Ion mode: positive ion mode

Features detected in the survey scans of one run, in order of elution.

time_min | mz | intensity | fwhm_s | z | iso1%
7.96 | 636.238 | 3.1e1 | 5 | - | -
7.97 | 547.286 | 2.6e1 | 6 | - | -
7.97 | 241.885 | 1.6e1 | 2 | - | -
7.97 | 142.968 | 1.1e1 | 2 | - | -
7.97 | 156.968 | 1.2e1 | 5 | - | -
7.97 | 113.015 | 1.0e1 | 3 | - | -
7.99 | 485.307 | 1.3e1 | 4 | - | -
8.00 | 158.002 | 1.6e1 | 7 | - | -
8.01 | 568.330 | 2.5e1 | 4 | - | -
8.01 | 505.265 | 2.2e1 | 4 | - | -
8.01 | 139.987 | 1.8e1 | 9 | - | -
8.01 | 112.957 | 1.2e1 | 6 | - | -
8.02 | 100.014 | 8.1e0 | 5 | - | -
8.02 | 111.982 | 2.5e1 | 3 | - | -
8.02 | 299.235 | 1.5e1 | 3 | - | -
8.06 | 110.019 | 2.3e1 | 18 | - | -
8.06 | 114.969 | 9.1e0 | 4 | - | -
8.08 | 158.006 | 1.7e1 | 4 | - | -
8.08 | 557.175 | 9.5e0 | 5 | - | -
8.08 | 113.019 | 6.2e0 | 9 | - | -
8.09 | 169.980 | 1.9e1 | 5 | - | -
8.09 | 127.968 | 7.1e0 | 5 | - | -
8.09 | 130.006 | 6.5e0 | 7 | - | -
8.10 | 112.962 | 1.8e1 | 4 | - | -
8.11 | 117.968 | 8.1e0 | 4 | - | -
8.12 | 1462.005 | 1.2e1 | 4 | - | -
8.12 | 142.972 | 8.1e0 | 3 | - | -
8.13 | 186.961 | 5.4e1 | 47 | - | -
8.13 | 141.963 | 5.1e1 | 11 | - | -
8.13 | 115.965 | 1.7e1 | 7 | - | -
8.13 | 139.995 | 1.9e1 | 10 | - | -
8.13 | 111.522 | 1.6e1 | 12 | - | -
8.14 | 140.991 | 7.9e0 | 3 | - | -
8.16 | 154.999 | 2.2e1 | 6 | - | -
8.16 | 201.010 | 8.7e0 | 7 | - | -
8.17 | 467.290 | 8.1e0 | 4 | - | -
8.19 | 110.019 | 2.7e1 | 9 | - | -
8.20 | 143.959 | 1.4e1 | 5 | - | -
8.20 | 144.989 | 9.1e0 | 6 | - | -
8.21 | 195.143 | 7.7e0 | 3 | - | -
8.24 | 156.976 | 1.7e1 | 6 | - | -
8.25 | 201.005 | 7.1e0 | 6 | - | -
8.28 | 228.197 | 2.6e1 | 7 | - | -
8.32 | 171.993 | 1.0e1 | 5 | - | -
8.34 | 117.966 | 1.0e1 | 4 | - | -
8.35 | 112.958 | 1.4e1 | 5 | - | -
8.35 | 154.997 | 1.8e1 | 4 | - | -
8.35 | 100.017 | 6.9e0 | 4 | - | -
8.35 | 201.010 | 6.6e0 | 7 | - | -
8.38 | 128.957 | 4.9e1 | 3 | - | -
8.39 | 159.125 | 7.7e0 | 5 | - | -
8.41 | 497.312 | 1.3e1 | 3 | - | -
8.41 | 128.952 | 5.4e1 | 4 | - | -
8.41 | 112.962 | 1.6e1 | 8 | - | -
8.41 | 149.138 | 9.1e0 | 6 | - | -
8.43 | 111.522 | 1.7e1 | 9 | - | -
8.45 | 184.989 | 1.8e1 | 5 | - | -
8.46 | 137.991 | 8.1e0 | 5 | - | -
8.46 | 124.963 | 6.1e0 | 8 | - | -
8.47 | 497.321 | 1.9e1 | 6 | - | -
8.47 | 169.979 | 1.8e1 | 6 | - | -
8.47 | 112.966 | 1.8e1 | 3 | - | -
8.49 | 100.509 | 1.9e1 | 6 | - | -
8.51 | 156.994 | 9.0e0 | 4 | - | -
8.52 | 153.984 | 1.0e1 | 4 | - | -
8.52 | 147.967 | 7.1e0 | 5 | - | -
8.52 | 127.975 | 7.1e0 | 3 | - | -
8.53 | 156.971 | 1.1e1 | 4 | - | -
8.54 | 100.512 | 2.1e1 | 6 | - | -
8.54 | 114.978 | 1.4e1 | 2 | - | -
8.54 | 200.997 | 7.5e0 | 4 | - | -
8.55 | 186.960 | 3.8e1 | 3 | - | -
8.55 | 172.000 | 1.9e1 | 5 | - | -
8.55 | 139.991 | 1.7e1 | 4 | - | -
8.56 | 158.002 | 2.2e1 | 13 | - | -
8.56 | 159.967 | 1.6e1 | 5 | - | -
8.58 | 115.967 | 2.3e1 | 9 | - | -
8.58 | 111.519 | 1.4e1 | 7 | - | -
8.59 | 169.980 | 1.5e1 | 2 | - | -
8.59 | 113.062 | 9.1e0 | 7 | - | -
8.60 | 139.992 | 1.9e1 | 4 | - | -
8.62 | 141.965 | 5.1e1 | 10 | - | -
8.62 | 100.013 | 7.1e0 | 7 | - | -
8.63 | 145.938 | 1.6e1 | 4 | - | -
8.63 | 143.968 | 1.2e1 | 4 | - | -
8.63 | 291.199 | 1.0e1 | 7 | - | -
8.63 | 117.960 | 1.3e1 | 9 | - | -
8.64 | 536.328 | 9.1e0 | 6 | - | -
8.65 | 154.989 | 1.7e1 | 6 | - | -
8.68 | 449.256 | 7.1e0 | 3 | - | -
8.68 | 145.933 | 1.2e1 | 3 | - | -
8.68 | 149.955 | 1.0e1 | 2 | - | -
8.71 | 169.980 | 1.7e1 | 7 | - | -
8.71 | 111.523 | 1.5e1 | 3 | - | -
8.71 | 171.995 | 1.2e1 | 6 | - | -
8.72 | 141.961 | 5.1e1 | 20 | - | -
8.72 | 113.015 | 9.1e0 | 4 | - | -
8.73 | 182.981 | 1.7e1 | 9 | - | -
8.74 | 112.964 | 1.7e1 | 3 | - | -
8.74 | 156.968 | 1.3e1 | 3 | - | -
